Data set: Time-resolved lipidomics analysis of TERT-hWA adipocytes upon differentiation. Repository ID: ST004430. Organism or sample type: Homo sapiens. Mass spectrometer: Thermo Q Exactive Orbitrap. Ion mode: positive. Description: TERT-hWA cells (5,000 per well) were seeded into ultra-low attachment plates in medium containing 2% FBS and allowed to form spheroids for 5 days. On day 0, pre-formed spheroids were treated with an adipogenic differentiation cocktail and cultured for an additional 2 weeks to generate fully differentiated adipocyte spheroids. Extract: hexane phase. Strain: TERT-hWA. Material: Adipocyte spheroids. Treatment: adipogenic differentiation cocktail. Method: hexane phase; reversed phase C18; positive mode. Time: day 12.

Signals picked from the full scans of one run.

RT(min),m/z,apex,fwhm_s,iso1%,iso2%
11.06,731.4673,3.3e5,14,56,-
11.06,550.2182,2.3e5,16,47,31
11.06,518.5151,6.8e4,19,-,-
11.06,513.3713,4.2e4,57,-,-
11.06,384.3474,3.6e4,40,-,-
11.06,392.3738,3.4e4,27,-,-
11.06,356.9098,3.0e4,24,-,-
11.11,553.3698,2.3e5,13,36,-
11.11,515.4132,1.6e5,11,-,-
11.11,576.5570,5.0e4,13,-,-
11.11,304.8945,4.1e4,30,-,-
11.11,572.4885,4.0e4,19,-,-
11.11,311.1468,3.2e4,16,-,-
11.11,373.1396,3.0e4,40,-,-
11.11,539.1637,2.7e4,22,-,-
11.15,603.4604,3.8e5,27,45,-
11.15,626.5352,2.4e5,24,34,-
11.15,560.5021,1.5e5,16,41,-
11.15,619.4344,1.4e5,27,43,-
11.15,538.5203,1.3e5,16,45,-
11.15,567.4393,7.0e4,16,-,-
11.15,312.2530,5.2e4,124,-,-
11.15,631.8098,4.1e4,65,-,-
11.15,964.7857,2.8e4,24,-,-
11.20,585.4493,6.5e4,41,-,-
11.20,291.8717,3.0e4,32,-,-
11.24,575.4655,7.5e4,13,-,-
11.24,601.4806,7.0e4,13,-,-
11.24,480.3538,3.7e4,38,-,-
11.24,399.1784,3.3e4,43,-,-
11.29,764.6393,1.4e5,21,55,-
11.29,757.5387,1.3e5,21,59,-
11.29,334.8370,4.2e4,73,81,-
11.29,352.1029,3.1e4,38,-,-
11.29,482.2881,3.1e4,29,-,-
11.33,715.5490,2.4e5,27,52,13
11.33,286.2742,3.6e4,43,-,-
11.33,385.2350,3.2e4,32,-,-
11.38,710.5934,2.2e5,27,52,-
11.38,520.4735,1.5e5,13,-,-
11.38,731.5222,9.2e4,21,38,-
11.38,541.4026,7.9e4,13,-,-
11.38,549.5080,4.5e4,11,-,-
11.38,313.1620,3.7e4,59,-,-
11.38,326.3419,3.1e4,30,-,-
11.38,406.3297,2.6e4,19,-,-
11.42,643.4922,6.8e4,13,-,-
11.42,546.4891,5.1e4,24,-,-
11.46,801.6216,5.3e4,16,-,-
11.46,269.0744,4.6e4,102,-,-
11.46,529.4621,3.8e4,22,-,-
11.46,409.2719,3.2e4,54,-,-
11.51,793.5087,1.6e5,22,51,-
11.51,788.5537,1.4e5,16,49,-
11.51,909.2399,1.0e5,11,86,-
11.51,816.5852,6.8e4,16,72,-
11.51,271.1154,4.5e4,129,-,-
11.51,274.1645,3.4e4,19,-,-
11.56,715.4727,2.2e5,14,47,-
11.56,255.0588,2.1e5,124,-,-
11.56,650.5362,1.8e5,14,34,-
11.56,634.5412,1.4e5,14,49,-
11.56,655.4927,1.2e5,14,-,-
11.56,908.2392,1.1e5,11,-,-
11.56,760.5307,1.1e5,14,52,-
11.56,481.2847,9.9e4,371,-,-
11.56,271.0329,6.6e4,113,-,-
11.56,767.5814,5.9e4,27,-,-
11.56,678.5676,5.7e4,11,-,-
11.56,762.6248,4.6e4,14,-,-
11.56,256.8507,4.4e4,46,-,-
11.56,267.1205,3.3e4,56,-,-
11.56,528.4992,3.2e4,13,-,-
11.56,311.1469,2.7e4,11,-,-
11.60,376.0601,7.0e4,121,-,-
11.60,820.7781,3.7e4,70,-,-
11.64,799.5274,8.7e4,11,-,-
11.64,794.5719,8.0e4,11,-,-
11.64,563.8216,4.3e4,65,-,-
11.64,283.1505,3.1e4,46,-,-
11.69,676.5514,5.2e4,11,-,-
11.69,349.0602,3.8e4,59,-,-
11.69,455.3137,3.5e4,54,-,-
11.69,444.2877,3.5e4,16,-,-
11.69,304.8944,3.3e4,22,-,-
11.69,286.2014,2.7e4,51,-,-
11.74,624.6406,2.7e5,22,47,-
11.74,568.5783,2.1e5,16,41,-
11.74,610.6246,1.9e5,19,46,-
11.74,1096.0464,1.4e5,11,85,-
11.74,439.8721,4.1e4,67,-,-
11.74,742.7617,3.1e4,13,-,-
11.74,258.2067,3.0e4,54,-,-
11.78,596.6093,1.1e5,16,-,-
11.78,675.5176,1.1e5,13,-,-
11.78,670.5618,1.0e5,13,-,-
11.78,696.5768,5.5e4,16,-,-
11.78,308.2070,4.0e4,108,-,-
11.78,377.3264,3.6e4,67,-,-
11.78,284.9934,3.4e4,21,-,-
11.78,516.4269,3.0e4,24,-,-
11.82,637.4591,2.6e5,16,42,-
11.82,712.2341,9.6e4,13,-,-
11.82,532.5306,7.3e4,24,-,-
11.82,346.2225,3.6e4,92,-,-
11.82,698.5920,3.6e4,13,-,-
11.82,964.7850,3.4e4,16,-,-
11.82,381.3410,3.4e4,51,-,-
11.82,497.8307,3.2e4,16,-,-
11.87,417.3774,4.9e4,186,-,-
11.87,402.3581,3.7e4,75,-,-
11.91,638.5720,3.8e5,16,45,-
11.91,1148.3264,1.7e5,11,-,-
11.91,639.4961,1.5e5,14,-,-
11.91,408.2304,1.1e5,374,-,-
11.91,683.4855,9.2e4,24,-,-
11.91,665.5117,8.8e4,19,-,-
11.91,339.2886,7.8e4,16,-,-
11.91,659.5035,5.7e4,11,-,-
11.91,702.5363,5.3e4,151,-,-
11.91,359.2539,5.3e4,183,-,-
11.91,285.2424,4.1e4,27,-,-
11.91,450.3580,4.1e4,94,-,-
11.91,301.1619,3.8e4,62,-,-
11.91,259.2055,3.4e4,62,-,-
11.91,286.2741,3.2e4,22,-,-
11.96,406.2804,1.4e5,349,-,-
11.96,1146.3277,1.3e5,11,107,-
11.96,726.4610,1.0e5,19,-,-
11.96,460.3060,3.8e4,33,-,-
12.00,549.4874,3.9e5,14,35,-
12.00,313.2734,2.9e5,14,-,-
12.00,657.4674,2.7e5,14,-,-
12.00,311.2574,2.4e5,16,-,-
12.00,416.3739,1.9e5,336,-,-
12.00,372.1362,1.4e5,374,-,-
12.00,567.4986,1.2e5,14,-,-
12.00,633.4863,8.9e4,11,-,-
12.00,979.7576,7.0e4,11,-,-
12.00,474.4885,6.6e4,19,-,-
12.00,770.6508,6.4e4,19,-,-
12.00,296.2434,5.9e4,256,-,-
12.00,448.2912,5.4e4,118,-,-
12.00,560.4234,4.4e4,75,-,-
12.00,290.1961,3.5e4,59,-,-
12.00,541.4505,3.4e4,57,-,-
12.00,280.1755,3.1e4,22,-,-
12.05,558.5099,3.0e5,14,-,-
12.05,717.3873,2.1e5,14,42,-
12.05,579.4404,1.3e5,14,-,-
12.05,715.4725,1.3e5,14,58,-
12.05,754.6208,5.8e4,16,-,-
12.05,715.5491,5.7e4,22,-,-
12.05,305.2524,4.3e4,57,-,-
12.05,261.1310,3.2e4,35,-,-
12.10,504.3608,2.5e5,304,-,-
12.10,464.3741,1.8e5,439,36,-
12.10,360.3110,3.4e4,70,-,-
12.10,313.2356,3.1e4,41,-,-
12.14,744.1704,2.9e5,19,68,59
12.14,641.5124,1.4e5,27,43,-
12.14,636.5569,1.4e5,27,44,-
12.14,775.6062,9.0e4,22,-,-
12.14,269.1362,4.5e4,118,-,-
12.14,444.2875,3.2e4,16,-,-
12.19,272.2223,4.0e4,119,-,-
12.23,334.8371,3.5e4,29,-,-
12.23,455.3139,3.5e4,19,-,-
12.23,352.1029,3.3e4,22,-,-
12.28,574.5412,5.9e4,13,-,-
12.28,359.8590,4.6e4,54,-,-
12.28,349.0603,4.3e4,22,-,-
12.28,631.8098,3.3e4,16,-,-
12.32,393.2987,1.9e5,186,-,-
12.32,702.5674,5.8e4,11,-,-
12.32,504.8607,4.0e4,30,-,-
12.32,399.1785,3.8e4,13,-,-
12.32,270.9778,3.6e4,30,-,-
12.37,569.4339,2.6e5,16,38,-
12.37,666.5309,2.3e5,11,47,-
12.37,671.4863,1.9e5,16,49,-
12.37,694.5624,1.2e5,11,-,-
12.37,545.4571,7.7e4,13,-,-
12.37,334.3316,6.7e4,298,-,-
12.37,724.6079,5.7e4,51,-,-
12.37,785.6255,4.7e4,19,-,-
12.37,729.5633,4.7e4,27,-,-
12.37,442.3027,4.4e4,94,-,-
12.37,385.2349,4.2e4,27,-,-
12.37,674.7750,4.1e4,19,-,-
12.37,409.2720,3.3e4,27,-,-
12.41,378.3580,4.9e4,116,-,-
12.41,313.1619,4.8e4,46,-,-
12.41,480.3534,3.7e4,49,-,-
12.41,284.1860,3.4e4,75,-,-
12.41,391.1077,3.3e4,21,-,-
12.46,666.5664,2.3e5,13,40,-
12.46,381.2994,1.8e5,13,-,-
12.46,736.6449,1.3e5,11,-,-
12.46,722.6292,7.3e4,11,-,-
12.46,299.1467,5.0e4,116,-,-
12.46,628.5007,4.5e4,97,-,-
12.46,288.2170,4.5e4,127,-,-
12.46,434.7807,4.2e4,73,-,-
12.46,271.2268,4.1e4,38,-,-
12.46,276.2172,4.1e4,89,-,-
12.46,324.2371,3.9e4,83,-,-
12.46,284.9933,3.6e4,16,-,-
12.50,322.1862,1.4e5,385,-,-
12.50,414.1834,1.2e5,433,-,-
12.50,708.6131,1.0e5,13,-,-
12.50,253.2161,4.7e4,91,-,-
12.50,281.1650,4.2e4,127,-,-
12.50,439.8722,3.4e4,24,-,-
12.50,283.1754,3.1e4,32,-,-
12.54,374.0632,2.0e5,377,-,-
12.54,785.5688,1.1e5,24,58,-
12.54,551.5516,8.5e4,16,-,-
12.54,266.1964,4.6e4,116,-,-
12.54,280.2120,4.6e4,129,-,-
12.54,256.8506,4.5e4,54,-,-
12.54,499.9050,4.2e4,315,-,-
12.54,400.9029,3.7e4,27,-,-
12.54,267.1204,3.4e4,35,-,-
12.59,764.6401,4.1e5,24,52,-
12.59,769.5954,3.7e5,24,54,17
12.59,792.6707,1.2e5,24,54,-
12.59,590.3975,9.7e4,433,39,-
12.59,505.3642,8.5e4,322,-,-
12.59,668.5837,6.8e4,16,-,-
12.59,626.5898,6.0e4,19,-,-
12.59,641.5545,5.3e4,16,-,-
12.59,696.6139,5.1e4,13,-,-
12.59,322.2226,4.9e4,482,-,-
12.63,633.6159,3.0e5,13,45,-
12.63,529.4621,2.6e5,13,-,-
12.63,609.5339,1.8e5,13,-,-
12.63,597.4860,1.5e5,13,-,-
12.63,604.5792,1.4e5,13,-,-
12.63,570.5467,1.3e5,13,-,-
12.63,299.2580,9.5e4,21,-,-
12.63,710.6290,9.2e4,19,-,-
12.63,678.5278,8.1e4,11,-,-
12.63,620.5619,7.3e4,11,-,-
12.63,353.2682,6.6e4,13,-,-
12.63,1021.7687,5.9e4,16,-,-
12.63,335.2213,3.9e4,305,-,-
12.68,759.5543,4.2e5,19,50,17
12.68,712.6087,2.1e5,24,42,-
12.68,717.5645,2.0e5,21,51,-
12.68,300.2169,5.4e4,116,-,-
12.68,497.4248,4.9e4,127,-,-
12.68,829.6536,4.6e4,13,-,-
12.68,876.7324,3.6e4,48,-,-
12.72,678.5670,3.1e5,35,48,-
12.72,683.5221,2.3e5,24,37,-
12.72,706.5976,9.5e4,22,-,-
12.72,811.6425,8.9e4,13,-,-
12.72,698.5928,7.2e4,11,-,-
12.72,603.4960,7.1e4,13,-,-
12.72,699.4970,6.5e4,11,-,-
12.72,733.5374,5.4e4,21,-,-
12.72,886.7683,5.0e4,116,-,-
12.72,332.9158,4.6e4,417,-,-
12.72,352.2484,4.0e4,32,-,-
12.77,775.4980,4.0e5,11,44,-
12.77,803.6374,1.8e5,19,46,-
12.77,798.5740,1.6e5,11,-,-
12.77,791.4700,1.5e5,11,-,-
12.77,488.5041,9.2e4,22,-,-
12.77,809.6276,3.8e4,30,-,-
12.77,263.0817,3.8e4,127,-,-
12.81,605.4762,1.9e5,27,41,-
12.81,533.4576,1.2e5,16,-,-
12.81,798.6821,1.1e5,24,53,-
12.81,563.4447,9.6e4,19,-,-
12.81,775.5307,9.0e4,16,57,-
12.81,621.4490,6.9e4,24,-,-
12.81,380.2797,4.7e4,177,-,-
12.81,456.2302,4.4e4,170,-,-
12.85,600.5203,3.8e5,16,37,-
12.85,412.8536,1.5e5,745,-,-
12.85,558.4873,1.2e5,22,42,-
12.85,369.3518,8.9e4,22,-,-
12.85,513.4197,6.1e4,164,-,-
12.85,465.3581,6.0e4,16,-,-
12.85,460.3058,4.4e4,40,-,-
12.85,494.8304,4.3e4,38,-,-
12.85,332.2063,4.2e4,146,-,-
12.85,332.8401,4.1e4,43,-,-
12.85,377.3265,4.0e4,86,-,-
12.85,261.1311,4.0e4,43,-,-
12.90,492.4413,3.4e5,14,42,-
12.90,749.4817,2.1e5,22,43,-
12.90,478.8443,1.9e5,742,-,-
12.90,480.8412,1.3e5,740,-,-
12.90,828.8102,1.0e5,487,-,-
12.90,1083.9284,8.8e4,11,-,-
12.90,393.2877,6.7e4,46,-,-
12.90,427.8470,6.1e4,484,-,-
12.90,790.6568,6.1e4,16,-,-
12.90,751.5626,6.0e4,48,-,-
12.90,752.7910,5.9e4,317,-,-
12.90,495.8342,5.4e4,186,-,-
12.90,674.7749,5.0e4,38,-,-
12.90,777.8126,4.8e4,183,-,-
12.90,270.9779,4.5e4,73,-,-
12.90,781.6741,4.4e4,21,-,-
12.90,399.3082,4.4e4,59,-,-
12.90,436.8579,4.3e4,56,-,-
12.95,804.5922,3.5e5,14,57,-
12.95,590.5516,3.0e5,16,-,-
12.95,548.5613,2.7e5,14,37,-
12.95,647.4102,1.8e5,14,54,-
12.95,781.5167,1.5e5,11,-,-
12.95,776.5608,1.5e5,11,-,-
12.95,682.8067,1.2e5,364,-,-
12.95,535.4742,1.2e5,14,-,-
12.95,573.8507,9.3e4,433,-,-
12.95,618.5444,9.0e4,11,-,-
12.95,264.9285,8.3e4,552,-,-
12.95,944.7383,7.2e4,24,-,-
12.95,943.7359,7.2e4,27,-,-
12.95,704.5832,6.8e4,19,-,-
12.95,370.1289,6.8e4,188,-,-
12.95,723.5133,6.2e4,14,-,-
12.95,1099.9023,6.1e4,11,-,-
12.95,346.0096,5.5e4,275,-,-
12.95,454.2932,5.4e4,181,-,-
12.95,304.3000,5.4e4,107,-,-
12.95,335.2212,5.3e4,100,-,-
12.95,820.7782,5.1e4,54,-,-
12.95,268.1756,5.1e4,261,-,-
12.95,285.2982,5.0e4,194,-,-
12.95,335.1747,4.7e4,35,-,-
12.95,476.9056,4.7e4,62,-,-
12.95,349.0602,4.7e4,65,-,-
12.95,389.3459,4.5e4,32,-,-
12.95,332.3313,4.4e4,170,-,-
12.99,576.4877,1.1e5,19,-,-
12.99,604.5656,1.1e5,14,-,-
12.99,750.7938,9.4e4,560,-,-
12.99,778.6554,6.4e4,56,-,-
12.99,388.2545,5.7e4,325,-,-
12.99,538.8002,5.7e4,500,-,-
12.99,352.2333,4.5e4,132,-,-
13.04,469.3295,7.9e4,183,-,-
13.04,468.8155,7.1e4,549,-,-
13.04,896.7974,6.3e4,379,-,-
13.04,350.9873,5.6e4,178,-,-
13.04,394.3014,5.2e4,172,-,-
13.04,631.8098,4.5e4,54,-,-
13.08,344.8659,1.2e5,438,-,-
13.08,329.2299,4.9e4,91,-,-
13.08,694.5999,4.6e4,16,-,-
13.08,271.2270,4.3e4,24,-,-
13.13,429.2406,3.7e5,188,-,-
13.13,666.5678,1.9e5,27,51,-
13.13,671.5224,1.3e5,27,65,-
13.13,774.5739,7.3e4,16,-,-
13.13,530.5154,5.6e4,11,-,-
13.13,442.3025,4.8e4,48,-,-
13.17,734.4786,2.9e5,13,53,-
13.17,762.5097,2.4e5,13,53,-
13.17,599.4647,1.1e5,11,-,-
13.17,594.5101,8.6e4,11,-,-
13.17,779.5297,4.5e4,11,-,-
13.17,280.2121,4.4e4,30,-,-
13.17,757.5956,4.3e4,27,-,-
13.17,399.1784,4.0e4,14,-,-
13.17,672.7774,3.8e4,38,-,-
13.22,716.4678,4.0e5,19,43,-
13.22,640.5519,3.0e5,19,54,-
13.22,645.5068,2.2e5,16,37,-
13.22,738.5470,1.2e5,11,-,-
13.22,668.5837,9.6e4,16,-,-
13.22,743.5019,8.8e4,11,-,-
13.22,661.4804,6.6e4,11,-,-
13.22,698.5940,4.6e4,11,-,-
13.22,312.2528,3.8e4,22,-,-
13.22,455.3139,3.6e4,16,-,-
13.26,659.5010,1.7e5,16,45,-
13.26,766.5799,9.1e4,19,-,-
13.26,666.6042,7.7e4,13,-,-
13.26,752.6403,5.9e4,89,-,-
13.26,703.5462,4.3e4,16,-,-
13.31,603.5228,3.1e5,19,46,-
13.31,652.6724,1.8e5,19,43,-
13.31,596.6096,1.2e5,16,-,-
13.31,624.6413,7.6e4,19,-,-
13.31,376.0602,7.1e4,190,-,-
13.31,639.6598,6.5e4,32,-,-
13.31,288.2170,4.4e4,43,-,-
13.31,783.6111,4.2e4,32,-,-
13.31,293.1733,3.9e4,48,-,-
13.35,728.5822,8.5e4,11,-,-
13.35,269.1748,4.9e4,186,-,-
13.35,271.1154,4.4e4,43,-,-
13.35,439.8724,4.1e4,35,-,-
13.35,400.2332,3.9e4,27,-,-
